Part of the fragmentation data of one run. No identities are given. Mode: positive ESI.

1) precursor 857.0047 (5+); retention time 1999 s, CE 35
{"moz": [556.856,814.107,817.506,835.923,909.450,929.738,971.120,984.152,994.954,999.276,1016.719,1017.390,1021.624,1049.451,1057.274,1057.972,1212.010,1294.864,1486.418,1990.942,1994.827,1997.124],
 "ab": [4,8,72,2,4,3,5,4,3,11,3,9,100,3,7,9,2,5,3,5,4,3]}

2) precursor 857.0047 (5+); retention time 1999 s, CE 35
{"moz": [557.065,796.031,813.945,817.438,959.488,970.970,979.654,984.019,984.812,990.892,994.686,999.231,1016.899,1017.506,1020.781,1021.531,1057.170,1057.910,1294.118,1485.473,1927.872,1941.639],
 "ab": [8,2,6,67,3,4,3,3,3,7,5,13,8,4,4,100,3,14,5,3,3,2]}

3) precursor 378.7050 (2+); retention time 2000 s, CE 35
{"moz": [226.134,244.141,263.131,264.248,305.230,305.874,312.937,321.404,339.350,355.986,357.254,361.071,370.031,370.810,400.297,476.355,477.301,494.392,495.436,513.352,514.290,609.466],
 "ab": [17,5,61,10,13,4,10,59,4,22,5,10,100,18,5,9,6,99,21,24,8,11]}

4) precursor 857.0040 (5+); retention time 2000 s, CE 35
{"moz": [557.087,813.948,817.473,959.123,971.360,979.262,984.147,990.920,994.532,995.272,999.290,1010.204,1016.966,1020.928,1021.607,1057.407,1058.069,1251.811,1294.036,1904.689,1958.715,1998.609],
 "ab": [7,6,63,3,5,3,3,7,5,3,11,3,6,3,100,8,7,3,3,5,3,3]}

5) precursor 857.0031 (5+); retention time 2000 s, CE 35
{"moz": [557.156,805.316,813.935,817.551,836.132,959.764,971.286,979.844,984.240,990.517,991.487,994.882,999.143,1017.122,1021.161,1021.822,1057.597,1058.552,1294.205,1295.014,1485.565,1963.755],
 "ab": [11,4,7,95,5,4,4,5,5,5,4,9,11,16,40,100,19,5,6,4,4,5]}

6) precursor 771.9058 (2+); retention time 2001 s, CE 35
{"moz": [488.322,623.305,624.042,672.863,673.755,685.665,699.641,763.869,764.572,984.624,985.647,986.614,1055.651,1056.684,1057.725,1186.871,1187.701,1188.754,1244.686,1245.724,1246.731,1247.735],
 "ab": [8,14,11,14,11,9,75,25,11,14,22,10,12,23,7,8,20,10,27,100,53,14]}

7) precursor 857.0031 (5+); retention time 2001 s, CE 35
{"moz": [557.121,810.289,813.961,817.433,836.253,909.439,930.033,957.562,959.111,970.842,979.507,984.413,990.780,999.286,1008.995,1017.180,1021.446,1022.458,1057.697,1294.050,1485.464,1980.114],
 "ab": [7,2,8,66,2,2,2,3,6,5,2,4,7,10,2,12,100,2,12,5,2,3]}

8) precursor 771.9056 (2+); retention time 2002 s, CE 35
{"moz": [299.240,488.295,623.495,673.138,685.467,699.441,700.146,763.459,764.197,984.630,985.649,986.602,1055.663,1056.693,1057.793,1186.836,1187.714,1188.763,1244.871,1245.747,1246.735,1247.749],
 "ab": [10,11,28,32,10,60,45,10,32,17,24,14,11,24,11,10,26,15,38,100,58,13]}

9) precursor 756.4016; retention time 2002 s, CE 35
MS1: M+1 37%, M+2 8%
{"moz": [235.139,263.081,321.383,339.327,351.366,363.255,364.193,379.427,381.245,382.291,400.268,407.409,448.776,466.461,476.377,477.392,494.360,513.367,591.491,641.533,738.573,739.536],
 "ab": [2,1,1,7,2,3,9,5,4,8,8,4,1,6,17,5,100,4,4,17,9,5]}

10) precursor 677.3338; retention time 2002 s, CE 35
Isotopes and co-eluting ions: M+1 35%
{"moz": [316.200,330.196,362.214,399.185,413.203,429.165,431.289,445.303,463.227,466.237,467.304,468.232,484.154,485.320,494.266,502.279,512.220,530.318,615.449,641.290,658.755,659.397],
 "ab": [5,1,2,2,10,1,10,1,15,1,1,1,8,2,11,14,79,100,2,5,1,16]}

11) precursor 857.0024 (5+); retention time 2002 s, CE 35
{"moz": [556.942,557.669,787.660,814.016,817.464,909.418,959.477,970.856,979.455,984.018,990.985,992.015,999.280,1012.757,1017.240,1021.532,1057.476,1058.363,1251.619,1294.085,1294.911,1980.661],
 "ab": [6,3,3,7,62,3,5,4,3,3,4,3,12,4,11,100,10,3,4,5,3,3]}

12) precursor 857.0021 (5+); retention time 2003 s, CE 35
{"moz": [556.911,557.635,787.724,814.017,817.391,909.504,959.088,970.914,984.420,985.149,988.896,990.655,995.001,999.330,1016.949,1021.466,1057.674,1294.074,1972.179,1977.162,1991.199,1994.045],
 "ab": [7,3,4,8,70,4,4,6,3,3,3,5,4,15,14,100,16,5,3,3,3,3]}

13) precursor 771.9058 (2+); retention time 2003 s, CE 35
{"moz": [299.294,488.320,623.457,642.990,672.888,673.610,685.497,699.629,700.603,764.055,984.648,985.592,986.664,1055.632,1056.667,1186.821,1187.744,1188.686,1244.750,1245.694,1246.726,1247.706],
 "ab": [7,9,24,7,14,9,7,77,12,36,16,21,8,12,21,10,25,11,28,100,47,13]}

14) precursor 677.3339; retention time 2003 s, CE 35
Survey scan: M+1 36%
{"moz": [214.993,298.268,316.118,362.276,399.227,411.396,413.166,431.305,445.360,463.230,466.535,467.388,484.272,485.272,486.365,494.292,502.284,512.233,530.268,641.354,643.321,659.363],
 "ab": [1,1,5,1,2,1,11,7,1,13,1,1,9,2,1,10,16,76,100,6,2,19]}

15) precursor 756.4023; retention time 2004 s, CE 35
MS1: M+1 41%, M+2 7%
{"moz": [235.231,250.949,263.166,339.356,351.301,361.413,363.419,364.293,379.230,381.171,382.316,400.198,407.261,466.306,476.294,477.393,494.373,513.463,591.338,641.508,738.399,739.616],
 "ab": [1,1,1,6,1,2,3,11,4,3,6,6,3,9,15,5,100,1,3,16,9,6]}

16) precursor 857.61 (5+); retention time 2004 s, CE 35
{"moz": [556.906,557.599,804.767,814.034,817.592,909.783,959.398,970.983,975.061,979.537,984.493,991.008,991.988,999.090,1017.037,1017.793,1021.301,1021.930,1057.873,1861.999,1993.967,1998.230],
 "ab": [5,4,5,6,100,4,5,6,4,5,8,6,6,12,22,5,73,71,17,7,5,7]}

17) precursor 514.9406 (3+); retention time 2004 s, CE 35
{"moz": [357.241,358.243,457.672,466.944,472.323,493.230,493.919,560.705,594.338,595.063,643.661,691.216,699.859,700.729],
 "ab": [5,3,1,2,2,2,2,1,17,25,2,2,100,26]}

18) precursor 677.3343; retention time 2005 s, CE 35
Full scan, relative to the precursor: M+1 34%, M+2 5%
{"moz": [316.169,362.232,395.164,399.296,413.142,417.071,431.289,445.357,463.164,466.412,467.298,484.173,485.167,486.118,494.307,502.393,512.209,530.249,615.451,641.403,643.136,659.435],
 "ab": [4,1,3,2,12,2,8,1,16,1,2,11,1,1,10,14,76,100,2,4,1,20]}

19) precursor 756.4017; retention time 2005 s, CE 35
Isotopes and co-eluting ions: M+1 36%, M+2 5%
{"moz": [234.945,251.191,263.125,339.309,357.284,363.300,364.268,379.352,381.277,382.384,400.273,407.369,449.213,466.400,476.378,477.356,494.395,513.362,591.516,641.482,738.446,739.492],
 "ab": [2,2,1,6,1,4,10,4,4,7,7,3,1,10,15,6,100,4,3,17,8,7]}

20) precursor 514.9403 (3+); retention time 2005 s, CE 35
{"moz": [357.253,358.289,466.863,493.522,594.364,595.083,643.530,691.561,699.884,700.642],
 "ab": [4,2,2,3,12,26,2,1,100,24]}

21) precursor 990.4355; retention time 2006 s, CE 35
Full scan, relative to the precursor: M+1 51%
{"moz": [368.156,451.323,469.358,580.218,597.489,598.241,603.388,606.290,615.353,695.336,712.552,713.365,730.272,734.351,824.322,841.375,842.400,859.381,954.486,955.463,972.495,973.357],
 "ab": [7,11,6,28,5,16,3,3,3,10,9,10,8,11,10,20,26,27,5,10,100,7]}

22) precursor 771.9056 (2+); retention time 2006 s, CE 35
{"moz": [299.301,488.301,623.753,624.582,673.635,686.284,699.593,700.235,701.145,764.423,985.726,986.686,987.559,1056.660,1057.715,1187.749,1188.672,1189.675,1245.752,1246.721,1247.683,1248.690],
 "ab": [8,8,22,18,23,8,20,94,14,26,14,28,13,16,22,9,21,18,40,100,63,14]}

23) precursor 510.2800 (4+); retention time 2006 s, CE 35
{"moz": [477.717,501.773,531.385,532.555,568.935,592.638,598.743,621.697,627.080,630.431,636.371,637.485,674.463,796.262,797.138,888.355,1921.525,1979.977,1987.285,1992.456],
 "ab": [1,3,1,2,2,2,8,1,3,15,100,2,1,8,1,2,3,1,1,1]}

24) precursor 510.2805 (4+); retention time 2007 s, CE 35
{"moz": [501.743,532.524,568.978,592.623,598.557,621.200,627.000,630.353,636.289,637.145,637.950,674.603,796.185,852.618,1952.693,1957.957,1970.925,1992.024,1993.896,1994.936,1998.947,1999.939],
 "ab": [4,3,2,2,10,2,4,20,100,3,2,2,10,3,4,5,4,2,2,4,2,2]}

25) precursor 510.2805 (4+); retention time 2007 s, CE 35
{"moz": [470.572,501.856,532.488,569.188,592.617,598.763,627.082,630.499,636.460,638.259,674.699,739.679,796.249,797.198,1954.263,1973.818,1996.818,1998.474],
 "ab": [1,2,2,1,1,9,2,15,100,1,2,1,8,2,2,1,2,3]}

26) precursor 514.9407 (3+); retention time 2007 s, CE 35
{"moz": [147.133,357.251,358.176,457.512,466.630,467.321,471.112,493.300,559.400,560.463,594.337,595.066,623.435,642.967,643.799,690.785,699.471,700.112,701.071,703.287],
 "ab": [1,10,3,2,3,1,1,6,2,2,42,35,1,2,1,2,98,100,8,1]}

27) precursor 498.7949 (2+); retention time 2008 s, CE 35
{"moz": [247.169,360.145,424.072,432.913,473.356,481.349,482.030,490.044,544.359,619.414,620.485,621.454,637.435,732.500,733.437,734.424,740.432,741.573,750.532,751.564,847.462,864.577],
 "ab": [6,13,4,4,4,13,8,100,4,4,20,4,7,3,13,4,15,4,10,3,4,4]}

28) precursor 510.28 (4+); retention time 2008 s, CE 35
{"moz": [477.817,494.186,501.818,531.386,532.489,592.650,598.551,599.214,626.911,630.498,636.392,637.537,674.617,796.295,852.717,1915.320,1939.592,1960.985,1975.397,1980.358,1993.096,1995.149],
 "ab": [1,1,3,1,2,2,5,2,2,18,100,2,2,8,2,2,1,9,1,2,2,3]}

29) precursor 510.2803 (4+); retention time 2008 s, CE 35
{"moz": [501.606,531.209,532.497,598.568,626.921,630.391,636.261,637.004,638.928,674.573,796.277,852.927,1913.448,1935.284,1941.073,1943.472,1962.187,1968.493,1979.818,1992.791,1994.082,1998.597],
 "ab": [5,2,3,9,4,20,100,4,2,2,13,2,3,3,2,6,2,2,4,2,5,2]}

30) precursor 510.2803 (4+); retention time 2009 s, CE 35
{"moz": [501.829,531.172,532.839,569.125,598.712,607.418,621.825,627.102,630.425,631.250,636.469,638.247,674.761,796.440,852.765,1966.007,1998.763],
 "ab": [3,1,2,2,6,1,1,2,10,2,100,1,2,8,2,5,11]}

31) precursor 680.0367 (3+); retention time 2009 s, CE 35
{"moz": [444.353,531.153,626.990,630.392,636.356,668.645,796.266,797.217,798.274,799.132,852.775,853.738,862.169,862.793,888.334,897.315,953.895,954.644,1974.835,1976.933,1996.807,1999.347],
 "ab": [10,10,8,25,45,9,48,8,65,7,9,18,15,15,11,31,78,19,8,10,100,64]}

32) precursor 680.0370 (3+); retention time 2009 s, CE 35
{"moz": [531.330,626.885,630.312,636.235,668.614,787.220,796.248,798.232,852.976,853.798,862.337,888.336,897.275,953.843,1873.478,1879.093,1936.425,1942.024,1973.806,1975.454,1989.081,1995.506],
 "ab": [15,14,31,52,12,11,57,71,13,17,41,14,37,100,11,12,16,12,12,19,40,45]}

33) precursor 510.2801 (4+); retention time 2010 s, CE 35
{"moz": [501.656,532.569,569.130,592.560,598.759,626.900,630.412,636.360,637.469,674.732,796.301,1916.636,1920.555,1938.216,1942.055,1976.630,1977.348,1982.630,1991.975,1995.058,1997.003,1998.828],
 "ab": [2,3,2,3,9,3,16,100,3,2,10,2,2,4,2,4,5,3,11,2,5,7]}

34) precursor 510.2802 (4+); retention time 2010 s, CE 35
{"moz": [501.618,531.407,532.581,568.997,598.650,626.950,630.376,636.349,638.001,674.738,796.260,852.793,888.281,1883.681,1943.407,1945.168,1946.222,1951.730,1955.979,1969.337,1971.304,1994.559],
 "ab": [4,1,2,2,11,3,17,100,2,2,12,2,2,2,1,4,6,1,2,4,2,4]}

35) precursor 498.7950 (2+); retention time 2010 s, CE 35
{"moz": [240.211,247.135,360.295,424.141,436.299,473.408,481.555,490.038,544.292,619.566,620.456,621.469,637.451,732.698,733.524,734.556,740.391,741.492,750.560,751.588,847.513,864.624],
 "ab": [3,5,12,4,3,3,24,100,4,6,16,3,7,5,12,4,12,3,9,3,3,4]}

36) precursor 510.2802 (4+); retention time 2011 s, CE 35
{"moz": [501.970,531.348,532.612,569.152,592.585,598.701,627.008,630.450,631.311,635.814,636.487,638.679,796.318,797.119,852.577,1870.881,1952.866,1970.815,1976.710,1979.092,1998.871,1999.960],
 "ab": [3,1,2,1,2,8,2,13,2,1,100,2,7,1,1,1,2,2,2,1,3,4]}

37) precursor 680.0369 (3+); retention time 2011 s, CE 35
{"moz": [444.415,569.069,626.933,630.433,636.409,668.638,796.329,797.282,798.320,852.845,853.765,862.058,862.764,888.237,896.999,897.714,953.906,954.631,1967.110,1971.046,1974.704,1985.146],
 "ab": [11,10,15,24,61,9,70,12,67,10,21,18,20,13,16,30,100,26,21,27,9,9]}

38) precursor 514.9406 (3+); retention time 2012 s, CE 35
{"moz": [357.262,492.938,559.385,594.019,642.381,690.199,699.123,700.270],
 "ab": [4,3,1,29,2,2,100,1]}

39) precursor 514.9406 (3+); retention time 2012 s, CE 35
{"moz": [147.017,357.240,457.130,466.527,470.949,484.158,492.834,528.790,559.348,594.112,595.133,623.027,642.236,643.012,690.239,698.952,699.567,701.026],
 "ab": [2,9,1,3,1,1,4,1,3,50,1,1,3,2,3,100,64,1]}

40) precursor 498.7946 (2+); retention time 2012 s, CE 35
{"moz": [247.075,360.184,436.400,473.307,481.367,482.054,490.000,507.294,544.255,619.601,620.469,621.559,637.435,732.479,733.526,734.620,740.441,741.544,750.539,751.616,847.512,864.599],
 "ab": [9,14,4,6,14,9,100,3,3,5,20,4,7,4,14,3,14,3,10,4,4,3]}

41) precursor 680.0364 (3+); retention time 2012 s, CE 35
{"moz": [444.368,627.037,630.414,636.346,640.708,668.826,796.295,797.996,798.736,852.862,853.824,862.338,897.339,953.598,954.354,1915.362,1922.543,1947.915,1981.340,1985.074,1989.682,1991.268],
 "ab": [29,31,51,80,19,24,79,82,74,19,44,54,64,100,95,25,36,21,27,29,26,59]}

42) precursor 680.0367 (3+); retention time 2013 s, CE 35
{"moz": [444.237,531.317,626.988,630.300,636.196,668.411,796.288,798.264,852.907,853.832,862.269,888.335,897.299,944.818,953.849,1964.928,1977.712,1982.461,1983.422,1995.996,1997.226,1998.201],
 "ab": [11,13,21,32,54,11,61,81,16,15,36,17,42,9,100,10,12,32,22,29,9,10]}

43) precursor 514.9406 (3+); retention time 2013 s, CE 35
{"moz": [357.257,457.002,466.324,492.777,559.448,594.039,642.441,699.109,700.557],
 "ab": [5,1,1,3,2,30,3,100,1]}

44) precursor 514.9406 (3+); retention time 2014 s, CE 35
{"moz": [357.309,466.370,493.016,559.588,594.121,623.187,642.616,690.255,699.229],
 "ab": [4,1,3,1,28,2,2,2,100]}

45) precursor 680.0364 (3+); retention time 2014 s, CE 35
{"moz": [444.358,531.180,569.100,626.990,630.320,636.296,668.430,796.258,798.292,852.845,853.827,862.354,888.279,897.251,953.837,1889.590,1910.426,1947.467,1955.573,1986.082,1994.743,1997.151],
 "ab": [13,13,11,13,32,54,14,61,75,13,23,41,15,53,100,67,15,10,20,16,12,19]}

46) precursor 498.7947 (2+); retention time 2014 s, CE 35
{"moz": [239.228,240.122,247.142,360.217,424.321,436.369,473.268,481.582,490.143,544.246,619.770,620.493,621.407,637.416,732.765,733.650,734.589,740.434,741.540,750.510,751.478,847.436],
 "ab": [2,3,6,12,3,4,4,13,100,3,5,16,5,6,5,9,4,11,3,8,3,2]}

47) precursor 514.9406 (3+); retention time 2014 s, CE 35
{"moz": [357.253,358.316,466.331,471.027,492.914,559.452,593.960,594.622,642.650,690.457,699.247,700.085],
 "ab": [6,1,2,1,4,2,22,16,3,2,100,15]}

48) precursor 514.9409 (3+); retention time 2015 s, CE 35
{"moz": [357.291,457.300,466.427,492.849,559.476,594.128,636.625,641.323,642.621,690.217,699.105,700.656],
 "ab": [5,1,2,3,1,32,2,2,2,2,100,1]}

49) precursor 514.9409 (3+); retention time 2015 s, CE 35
{"moz": [357.271,492.874,594.074,594.997,641.599,642.426,643.038,690.250,699.216],
 "ab": [5,2,29,2,2,1,1,2,100]}

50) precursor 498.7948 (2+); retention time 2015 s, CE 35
{"moz": [240.211,247.171,360.167,361.307,432.731,436.456,473.306,481.591,482.420,489.891,490.496,544.358,619.668,620.484,621.448,637.508,733.528,734.581,740.448,741.426,750.506,751.588],
 "ab": [5,12,16,4,6,5,6,21,7,100,67,5,6,26,11,10,19,8,17,6,17,5]}

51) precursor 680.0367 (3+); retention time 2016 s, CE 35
{"moz": [444.282,531.366,626.995,630.463,636.396,787.400,796.305,797.444,798.343,799.331,853.486,854.274,862.292,888.756,897.370,953.883,954.815,1933.266,1939.019,1948.341,1965.621,1999.368],
 "ab": [11,22,22,35,65,11,63,19,61,13,19,16,40,13,35,100,41,21,24,35,13,16]}

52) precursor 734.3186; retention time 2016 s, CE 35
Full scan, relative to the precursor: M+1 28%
{"moz": [245.074,356.065,373.425,374.093,439.105,456.526,457.279,474.223,505.345,558.177,567.384,568.345,585.371,586.325,603.251,653.236,681.348,698.398,699.390,716.381,717.369,722.437],
 "ab": [9,3,3,4,4,8,16,7,3,4,3,12,24,29,37,3,3,9,11,100,6,9]}

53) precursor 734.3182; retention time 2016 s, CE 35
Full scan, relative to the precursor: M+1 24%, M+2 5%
{"moz": [245.111,356.139,374.170,439.199,456.407,457.278,474.188,505.267,550.337,558.208,567.530,568.260,585.444,586.254,603.277,653.269,681.228,698.438,699.369,706.202,716.386,717.290],
 "ab": [7,5,6,4,6,21,5,3,4,5,4,8,21,37,34,4,4,7,7,5,100,7]}

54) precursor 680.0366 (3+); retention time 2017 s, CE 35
{"moz": [444.418,569.567,626.932,630.355,636.439,787.318,796.339,798.238,799.166,853.373,854.213,862.323,863.276,888.417,897.283,898.153,953.588,954.389,1959.066,1967.244,1987.315,1995.127],
 "ab": [18,17,29,42,100,15,71,93,41,20,29,52,16,15,66,25,82,88,24,19,88,49]}

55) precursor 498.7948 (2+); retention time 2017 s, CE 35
{"moz": [247.145,360.193,424.232,432.819,436.229,473.378,481.657,490.110,491.004,507.458,544.294,619.632,620.524,621.485,637.424,732.531,733.527,740.517,741.465,750.608,751.562,864.682],
 "ab": [5,15,3,3,4,3,22,100,8,2,4,4,18,4,7,3,11,12,5,8,5,2]}

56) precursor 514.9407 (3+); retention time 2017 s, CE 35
{"moz": [147.020,357.305,457.073,466.399,470.917,492.947,559.408,594.145,595.084,642.241,642.914,689.969,690.750,699.186,700.096],
 "ab": [1,6,1,2,1,2,2,30,4,4,1,2,1,100,15]}

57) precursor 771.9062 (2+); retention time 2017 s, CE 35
{"moz": [281.270,299.218,488.317,559.327,622.913,623.590,642.656,672.491,685.231,699.174,755.092,762.892,763.596,984.608,985.638,1055.616,1056.846,1186.682,1187.802,1244.657,1245.675,1343.683],
 "ab": [5,6,8,5,11,5,6,9,19,45,9,7,5,20,8,20,5,18,12,100,41,5]}

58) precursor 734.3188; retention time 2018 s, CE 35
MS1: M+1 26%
{"moz": [245.133,356.056,374.247,439.000,456.261,457.240,474.291,505.322,550.303,558.135,567.453,568.259,585.409,586.250,603.238,653.328,681.305,698.427,699.261,716.386,717.324,722.270],
 "ab": [11,4,5,4,6,23,6,4,5,4,4,11,23,35,37,5,4,8,8,100,5,4]}

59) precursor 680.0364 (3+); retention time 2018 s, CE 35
{"moz": [444.346,627.130,630.423,636.313,637.164,668.806,796.328,797.497,798.345,799.267,853.869,862.259,863.289,888.288,897.368,898.246,953.869,954.795,1883.879,1962.655,1994.076,1996.986],
 "ab": [11,16,29,65,12,11,58,35,66,23,31,37,11,12,45,13,100,40,30,26,13,15]}

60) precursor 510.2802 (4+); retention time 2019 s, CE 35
{"moz": [477.485,501.908,532.535,569.133,592.674,598.774,627.085,630.151,630.751,636.486,638.580,674.804,796.249,797.205,852.922,888.232,1918.286,1956.403,1973.852,1981.033,1992.236,1995.592],
 "ab": [2,3,3,2,1,7,2,6,9,100,2,2,8,1,1,1,2,2,3,1,2,4]}

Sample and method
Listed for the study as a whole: food metagenome, blank sample
Instrument: LTQ-FT (Thermo Fisher Scientific)
Sample: organism: food metagenome; food: Yogurt
Study: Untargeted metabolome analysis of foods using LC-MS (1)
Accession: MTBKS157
